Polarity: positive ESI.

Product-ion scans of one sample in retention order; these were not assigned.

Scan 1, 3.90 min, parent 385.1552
质荷比 相对强度
88.021 253
97.033 64
113.071 67
134.028 403
134.050 72
134.059 79
136.062 999
136.091 62
137.067 83
138.066 67
147.094 74
153.067 57
165.054 60
186.047 95
210.106 60
212.981 64
215.032 76
220.124 64
231.880 60
250.074 289
305.989 64
308.020 105
324.905 69
328.746 110
329.074 69
339.928 60
352.064 81
362.145 79

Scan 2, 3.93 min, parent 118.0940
质荷比 相对强度
72.940 656
73.900 187
98.903 187
102.947 999

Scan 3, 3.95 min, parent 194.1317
质荷比 相对强度
70.896 33
84.079 167
92.024 117
93.915 173
107.048 642
113.035 78
116.967 145
124.999 296
126.928 78
133.065 162
133.073 106
134.096 156
135.043 999
135.946 123
136.061 798
138.063 324
139.827 61
150.046 117
174.984 134
188.926 117

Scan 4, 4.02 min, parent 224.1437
质荷比 相对强度
77.037 74
79.055 82
91.057 267
91.073 64
92.087 66
93.070 539
95.045 78
116.066 64
119.019 64
119.050 114
120.056 48
121.063 399
122.068 122
123.120 60
128.041 60
145.050 52
149.022 94
157.078 56
163.039 52
164.982 52
165.054 999
165.086 116
178.123 110
187.934 46
196.014 62
196.032 52
202.096 46
207.069 50

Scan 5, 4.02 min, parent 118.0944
质荷比 相对强度
83.340 162
84.491 162
90.090 999
96.344 297
114.042 972

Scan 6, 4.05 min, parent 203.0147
质荷比 相对强度
84.959 396
89.942 387
93.958 297
104.048 135
106.943 234
113.963 999
125.961 180
125.983 288
130.965 261
130.973 396
131.963 315
132.994 297
136.953 576
138.974 216
140.051 369
143.055 189
144.161 153
148.989 234
151.076 270
154.971 252
155.036 216
159.969 270
162.992 243
163.162 81
176.987 423
182.987 189
193.040 252
194.994 243

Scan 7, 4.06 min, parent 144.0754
质荷比 相对强度
84.959 65
98.059 999
98.090 120
98.117 73
99.064 113
100.013 94
105.036 80
107.889 29
108.958 105
114.056 142
118.067 102
119.959 58
121.968 76
128.010 29
128.029 134
129.994 124
144.075 73

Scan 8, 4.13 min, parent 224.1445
质荷比 相对强度
78.045 113
81.040 105
91.057 344
92.056 195
93.070 999
93.089 133
102.047 109
103.055 144
104.058 101
114.105 113
115.054 98
119.047 66
120.055 117
120.063 66
121.064 570
121.078 101
130.066 109
130.984 98
136.990 98
149.988 90
157.078 98
159.971 141
165.053 987
166.041 133
166.060 285
166.071 90
177.004 94
179.129 109

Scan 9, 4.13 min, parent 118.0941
质荷比 相对强度
86.740 200
89.517 233
98.606 200
100.076 999
111.850 200

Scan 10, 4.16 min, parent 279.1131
质荷比 相对强度
95.001 126
118.947 91
130.982 157
135.948 179
135.964 100
136.954 80
148.989 104
149.022 999
153.957 539
158.974 111
159.968 95
162.975 174
172.021 161
173.055 117
176.984 935
178.998 254
191.001 144
194.993 179
195.999 95
197.013 80
200.003 144
201.047 104
203.003 205
205.022 126
219.032 80
219.061 256
220.037 100
279.111 285

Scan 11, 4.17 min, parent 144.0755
质荷比 相对强度
84.959 33
98.060 999
99.064 104
99.071 57
99.083 29
132.966 21

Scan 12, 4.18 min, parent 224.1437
质荷比 相对强度
91.055 249
91.063 78
92.060 58
93.069 324
93.081 88
94.093 63
95.048 76
103.055 61
118.039 85
119.048 83
119.064 61
121.065 651
121.083 93
122.066 66
130.006 68
130.048 71
135.946 73
149.024 80
156.923 63
163.043 80
163.123 68
165.056 999
166.049 154
167.041 63
178.045 80
181.957 73
206.076 66
222.116 61
